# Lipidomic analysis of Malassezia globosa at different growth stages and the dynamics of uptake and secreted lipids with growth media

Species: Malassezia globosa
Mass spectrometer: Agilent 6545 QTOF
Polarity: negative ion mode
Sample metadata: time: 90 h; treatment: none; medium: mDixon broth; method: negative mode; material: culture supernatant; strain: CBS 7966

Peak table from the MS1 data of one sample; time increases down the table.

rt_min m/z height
24.50 381.233 1.4e3
24.50 128.999 2.0e3
24.50 261.005 1.1e3
24.50 414.328 1.1e3
24.51 1603.374 1.5e3
24.51 1455.335 9.6e2
24.52 472.316 2.5e3
24.52 514.325 1.7e3
24.52 104.001 1.5e3
24.52 1675.393 9.5e2
24.53 225.027 2.0e3
24.53 515.323 1.6e3
24.53 1679.390 1.2e3
24.53 1604.373 1.2e3
24.53 134.894 2.4e3
24.53 429.304 2.0e3
24.53 485.317 1.9e3
24.53 1676.395 1.2e3
24.53 335.013 1.2e3
24.53 462.313 1.2e3
24.53 462.331 1.1e3
24.54 412.312 1.1e3
24.54 371.261 1.1e3
24.54 339.329 1.1e3
24.54 472.384 9.4e2
24.54 1754.409 1.1e3
24.55 166.041 1.9e3
24.55 167.038 1.4e3
24.55 954.665 1.1e3
24.55 358.983 1.0e3
24.56 104.021 2.1e3
24.56 551.255 1.1e3
24.56 403.105 9.4e2
24.57 458.310 1.6e3
24.57 274.059 1.3e3
24.57 161.044 1.1e3
24.57 375.108 1.0e3
24.57 236.105 9.5e2
24.57 260.007 9.3e2
24.57 173.061 2.3e3
24.57 304.106 1.9e3
24.57 175.057 1.2e3
24.57 132.995 1.2e3
24.57 915.601 9.2e2
24.58 165.001 1.9e3
24.58 201.056 1.8e3
24.58 405.098 9.2e2
24.58 391.102 9.2e2
24.58 157.014 1.6e3
24.58 289.108 1.6e3
24.58 404.102 1.5e3
24.58 479.288 1.0e3
24.58 443.302 9.5e2
24.58 206.056 9.4e2
24.59 305.103 1.7e3
24.59 190.004 1.7e3
24.59 317.107 1.5e3
24.59 288.112 1.4e3
24.59 219.065 1.3e3
24.59 199.059 1.0e3
24.59 292.055 1.5e3
24.60 445.086 1.0e3
24.60 264.056 2.1e3
24.60 953.664 1.2e3
24.60 161.006 1.1e3
24.61 163.062 1.1e3
24.61 531.318 9.2e2
24.62 149.009 2.5e3
24.62 337.207 2.4e3
24.62 372.068 2.0e3
24.62 460.334 1.3e3
24.62 241.057 2.3e3
24.63 203.016 1.4e3
24.63 248.961 1.3e3
24.63 326.189 1.3e3
24.63 461.331 1.5e3
24.63 485.318 1.5e3
24.63 1647.984 1.2e3
24.64 143.901 1.7e3
24.64 515.324 1.4e3
24.64 162.007 9.5e2
24.65 242.177 2.0e3
24.65 134.865 2.0e3
24.65 501.363 1.9e3
24.65 415.324 1.8e3
24.65 517.321 1.4e3
24.65 1749.412 1.2e3
24.65 431.033 1.1e3
24.65 412.312 1.1e3
24.65 475.311 1.0e3
24.66 514.325 1.3e3
24.67 265.149 1.6e3
24.67 146.012 1.5e3
24.67 230.051 1.0e3
24.68 685.546 1.2e3
24.68 202.018 9.7e2
24.68 132.000 9.7e2
24.68 701.586 1.1e3
24.68 306.051 9.3e2
24.69 303.055 1.9e3
24.69 289.109 1.5e3
24.69 216.055 1.4e3
24.69 304.107 1.4e3
24.69 444.354 1.1e3
24.69 112.007 2.1e3
24.69 172.064 2.0e3
24.69 104.021 2.0e3
24.69 146.991 1.1e3
24.70 217.053 2.2e3
24.70 165.001 2.1e3
24.70 251.056 9.2e2
24.70 319.100 2.3e3
24.70 315.077 1.7e3
24.70 175.003 1.7e3
24.70 136.892 1.1e3
24.71 276.058 2.2e3
24.71 114.005 1.9e3
24.71 219.029 9.8e2
24.71 189.022 9.3e2
24.72 1027.869 1.4e3
24.73 477.237 1.3e3
24.73 294.181 1.6e3
24.73 399.312 1.3e3
24.73 429.301 9.3e2
24.73 414.328 9.3e2
24.74 139.007 2.5e3
24.74 314.080 2.5e3
24.74 485.317 1.1e3
24.74 309.174 9.7e2
24.74 163.003 9.6e2
24.74 132.868 2.1e3
24.74 415.317 2.0e3
24.74 413.308 1.4e3
24.74 731.624 9.6e2
24.75 501.362 1.7e3
24.75 460.317 1.5e3
24.75 235.025 9.7e2
24.75 239.093 1.1e3
24.76 206.015 1.2e3
24.77 289.108 1.8e3
24.77 132.995 9.8e2
24.78 128.999 2.0e3
24.78 305.104 2.0e3
24.78 204.018 1.7e3
24.78 219.065 1.2e3
24.79 730.621 2.4e3
24.79 176.004 1.3e3
24.79 747.618 1.3e3
24.79 288.112 9.4e2
24.79 304.108 1.5e3
24.79 129.021 1.3e3
24.80 725.644 1.6e3
24.80 164.005 9.3e2
24.81 247.062 1.2e3
24.81 709.649 1.2e3
24.81 251.056 1.2e3
24.82 458.302 9.8e2
24.83 459.314 2.2e3
24.83 501.363 1.3e3
24.83 418.326 1.1e3
24.83 489.327 1.0e3
24.84 161.063 1.1e3
24.85 132.014 2.0e3
24.86 217.053 2.2e3
24.87 305.104 1.7e3
24.88 175.003 1.7e3
24.88 128.002 1.7e3
24.88 299.046 1.2e3
24.89 147.009 1.7e3
24.89 415.315 1.7e3
24.89 458.316 1.3e3
24.89 726.646 9.7e2
24.89 384.251 9.2e2
24.90 294.181 1.1e3
24.91 203.000 1.5e3
24.91 161.007 9.9e2
24.93 276.058 2.4e3
24.93 290.073 9.3e2
24.93 263.059 1.2e3
24.93 304.108 1.2e3
24.93 111.010 9.4e2
24.94 102.957 1.1e3
24.95 415.318 1.8e3
24.99 103.057 2.6e3
24.99 117.000 2.0e3
24.99 289.109 1.3e3
24.99 172.831 1.1e3
25.00 203.016 1.1e3
25.00 147.064 9.7e2
25.03 247.062 1.1e3
25.03 206.056 1.3e3
25.04 161.063 1.1e3
25.04 129.003 1.6e3
25.04 260.008 1.3e3
25.06 177.001 1.3e3
25.07 288.112 1.0e3
25.09 274.060 1.2e3
25.10 305.104 2.0e3
25.10 128.999 1.9e3
25.13 454.291 1.1e3
